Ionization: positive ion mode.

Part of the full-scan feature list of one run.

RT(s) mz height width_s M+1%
41 146.171 6.7e1 4 -
42 214.920 8.3e1 4 -
42 100.029 5.4e1 5 -
42 528.890 4.8e1 3 -
43 110.004 7.9e2 3 -
43 223.995 4.4e2 4 -
43 129.042 3.7e2 5 -
43 640.895 2.9e2 3 -
43 111.014 2.8e2 4 -
43 200.980 2.5e2 4 -
43 243.026 2.4e2 3 -
43 638.893 2.3e2 4 -
43 639.894 2.2e2 4 -
43 382.939 2.0e2 4 -
43 641.886 1.9e2 3 -
43 254.950 1.8e2 4 -
43 224.999 1.7e2 4 -
43 213.924 1.7e2 4 -
43 225.994 1.7e2 4 -
43 413.895 1.6e2 4 -
43 642.886 1.5e2 3 -
43 128.025 1.4e2 4 -
43 268.957 1.4e2 4 -
43 669.843 1.3e2 3 -
43 151.042 1.2e2 4 -
43 184.968 1.2e2 4 -
43 670.845 1.1e2 3 -
43 672.843 9.4e1 3 -
43 244.029 9.3e1 4 -
43 202.978 9.2e1 4 -
43 415.888 7.8e1 3 -
43 526.911 6.7e1 3 -
43 201.983 6.5e1 3 -
43 524.915 6.4e1 3 -
43 444.846 6.2e1 2 -
43 123.046 5.5e1 4 -
43 296.951 5.3e1 4 -
43 498.924 4.9e1 4 -
43 182.968 3.2e2 4 -
43 112.011 2.9e2 5 6
43 170.072 1.4e2 5 -
43 383.939 1.2e2 3 -
43 114.993 1.2e2 4 -
43 183.970 1.0e2 4 -
43 245.027 1.0e2 4 -
43 299.913 8.2e1 3 -
43 112.974 6.8e1 5 -
43 127.031 6.2e1 5 -
43 273.980 6.2e1 4 -
43 386.933 5.1e1 3 -
43 555.869 4.8e1 3 -
44 140.967 2.0e2 5 -
44 671.852 1.2e2 4 -
44 255.948 7.8e1 4 -
44 231.933 7.7e1 4 -
44 131.044 6.6e1 4 -
46 320.873 6.7e2 2 -
47 274.882 3.7e2 4 -
47 442.807 3.2e2 3 -
47 190.920 1.4e2 3 -
47 526.766 4.0e2 3 -
47 528.766 1.9e2 2 -
47 374.818 1.4e2 3 -
47 800.587 1.3e2 2 -
47 784.612 1.3e2 3 -
47 444.801 1.1e2 3 -
47 970.511 7.6e1 3 -
47 930.588 5.9e1 2 -
48 290.852 2.8e3 3 -
48 206.886 1.7e3 2 -
48 122.926 1.0e3 2 -
48 292.854 9.7e2 3 -
48 542.740 9.7e2 3 7
48 208.892 5.2e2 3 -
48 632.663 2.2e2 2 -
48 124.928 2.1e2 3 -
48 616.685 1.6e2 2 -
48 626.700 1.4e2 3 -
48 548.706 1.4e2 2 -
48 610.731 1.3e2 3 -
48 794.626 1.2e2 2 -
48 862.608 1.1e2 3 -
48 294.856 1.1e2 3 -
48 962.542 1.0e2 3 -
48 214.851 8.2e1 3 -
48 874.552 6.0e1 3 -
48 686.667 5.0e1 3 -
49 112.900 4.2e2 2 -
49 114.900 2.2e2 2 -
50 104.105 6.1e2 3 -
50 185.039 2.4e2 2 -
50 184.080 1.3e2 4 -
50 174.899 9.9e1 5 -
50 222.040 9.8e1 3 -
50 133.065 4.9e1 4 -
51 130.052 3.4e2 4 -
52 148.063 4.4e2 3 -
52 104.074 7.5e1 2 -
52 147.081 2.4e2 4 -
52 219.034 1.7e2 5 -
